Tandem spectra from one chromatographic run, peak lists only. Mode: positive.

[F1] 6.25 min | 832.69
strong (>30%): 453.3536 665.7363 671.4045 734.1718 758.5806 800.3054 813.9149 814.4636 815.2844 816.1818

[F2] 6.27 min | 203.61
strong (>30%): 129.8837 161.9987 184.9753 186.0058
medium (5-30%): 125.9549 158.0529 161.1118 173.9711 175.0694 175.9790

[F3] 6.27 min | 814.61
strong (>30%): 769.9901 782.1656 796.0093 796.8517 805.6499
medium (5-30%): 410.3918 752.0980 760.3488 773.9778 797.4448

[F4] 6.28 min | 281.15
strong (>30%): 263.1497
medium (5-30%): 146.9570 165.0482 221.0789 222.0884 235.1392 237.1153 245.1201 262.1059 264.0429

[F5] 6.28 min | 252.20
strong (>30%): 178.0506 234.0796
medium (5-30%): 189.1168 191.9218 194.0435 206.0573 207.0535 208.1218 216.2190 235.0625

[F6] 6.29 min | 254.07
strong (>30%): 101.9698 180.0060 235.1324 236.0706
medium (5-30%): 161.9695 179.0177 207.1282 208.0537 209.1896 237.0543

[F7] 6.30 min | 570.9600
strong (>30%): 552.0508 553.0836
medium (5-30%): 462.3937 482.9264 503.3799 524.3207 526.1653 534.7031 554.0563 559.9647

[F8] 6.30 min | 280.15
strong (>30%): 262.0497
medium (5-30%): 220.2086 234.1159 236.1021 244.1727 248.1117 261.0845 263.0793 270.9619
weak (<5%): 238.0683

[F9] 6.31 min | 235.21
strong (>30%): 174.1361 175.1142 217.0412
medium (5-30%): 157.1152 179.0820 189.2162 190.9380 193.1089 207.0110 218.0432

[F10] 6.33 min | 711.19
strong (>30%): 693.1882
medium (5-30%): 504.2484 603.4073 613.2527 649.2935 674.1147 676.1955 694.1580 699.0204 701.8154

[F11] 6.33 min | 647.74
strong (>30%): 629.1127 630.2812
medium (5-30%): 549.9487 603.3406 604.1655 607.2273 611.1481 611.9490 630.9950 638.7529

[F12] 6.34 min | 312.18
strong (>30%): 294.1101
medium (5-30%): 180.0571 222.0584 250.2192 252.1040 266.0892 268.1473 270.1645 276.3116 295.0036

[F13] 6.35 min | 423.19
strong (>30%): 229.1521 405.1542 406.1595
medium (5-30%): 301.0501 318.1497 363.1178 377.0177 378.1703 379.2443 404.3078

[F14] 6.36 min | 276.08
strong (>30%): 257.1424 258.0308
medium (5-30%): 216.1144 217.0405 230.1136 230.9998 232.0382 240.1692 248.1345 259.0834

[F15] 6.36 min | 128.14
strong (>30%): 82.9729 110.9537
medium (5-30%): 72.0319 86.0466 99.9845 100.9993 109.9466
weak (<5%): 58.9637 87.0092

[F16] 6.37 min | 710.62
strong (>30%): 692.1152 693.0529
medium (5-30%): 426.4017 578.5615 646.6993 648.2154 665.4039 678.3739 694.1473 701.8575

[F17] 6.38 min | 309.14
strong (>30%): 290.1715 291.0907
medium (5-30%): 246.1156 247.1035 248.0600 263.0289 264.0970 265.0403 273.0794 292.0318

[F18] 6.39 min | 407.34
strong (>30%): 389.0281 390.1053
medium (5-30%): 345.0814 347.3252 361.1292 361.9011 363.1293 364.1873 371.2050 379.1579

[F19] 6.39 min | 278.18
strong (>30%): 260.1281
medium (5-30%): 174.0329 218.1576 219.1300 232.1281 233.0873 234.1427 236.2014 250.0980 261.0638

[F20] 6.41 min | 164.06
strong (>30%): 57.9047 107.9731 121.9104 146.9158
medium (5-30%): 83.0717 86.8944 107.0091 128.1620 136.0761 146.0273

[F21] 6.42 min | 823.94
strong (>30%): 780.4038 786.8943 805.1896 806.2478
medium (5-30%): 396.8754 743.8664 779.1351 787.7095 791.5744 792.3607

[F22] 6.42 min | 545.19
strong (>30%): 527.0965 528.1465
medium (5-30%): 483.1748 484.3298 498.8195 499.9230 501.2000 509.0174 510.2876 526.1302

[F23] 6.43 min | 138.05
strong (>30%): 95.0355 96.0244 97.0610 98.1020 108.9034 110.0572 111.0623 120.0792 121.0156
medium (5-30%): 129.1050

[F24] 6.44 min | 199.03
strong (>30%): 83.0089 96.9101 106.8987 157.9274 180.1572 181.0074
medium (5-30%): 80.9967 95.0386 121.0201 139.0545

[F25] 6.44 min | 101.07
strong (>30%): 58.9922 59.9327
medium (5-30%): 72.9844 74.0280 83.0246 83.9033

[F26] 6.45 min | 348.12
strong (>30%): 304.1337 330.1385
medium (5-30%): 288.0948 301.2400 302.0586 303.0827 312.2203 320.2825 329.0625 331.1314

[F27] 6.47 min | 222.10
strong (>30%): 148.0307 204.0654
medium (5-30%): 87.9573 115.9800 129.9751 179.9756
weak (<5%): 146.8994 162.0664 203.1006

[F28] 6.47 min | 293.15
strong (>30%): 275.0782
medium (5-30%): 231.1285 247.1046 248.1782 249.0793 261.1185 265.2773 274.1700 276.0758
weak (<5%): 246.1564

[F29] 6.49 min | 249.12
strong (>30%): 231.0475
weak (<5%): 232.0596

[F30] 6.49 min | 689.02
strong (>30%): 670.0878 671.1771
medium (5-30%): 403.0513 464.7715 609.0814 626.3110 645.0363 653.2044 672.1917 680.3703

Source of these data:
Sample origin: Ircinia campana
MS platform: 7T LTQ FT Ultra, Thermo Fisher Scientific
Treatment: exhalent seawater
Material: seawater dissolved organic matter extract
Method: reverse phase LC, positive ESI, FT-ICR
Setting: near-shore hard bottom reef
Study: MetaboLights MTBLS281 - GNPS Sponge exhalent seawater contains a unique chemical profile of dissolved organic matter
Tags: Coral reef sea water
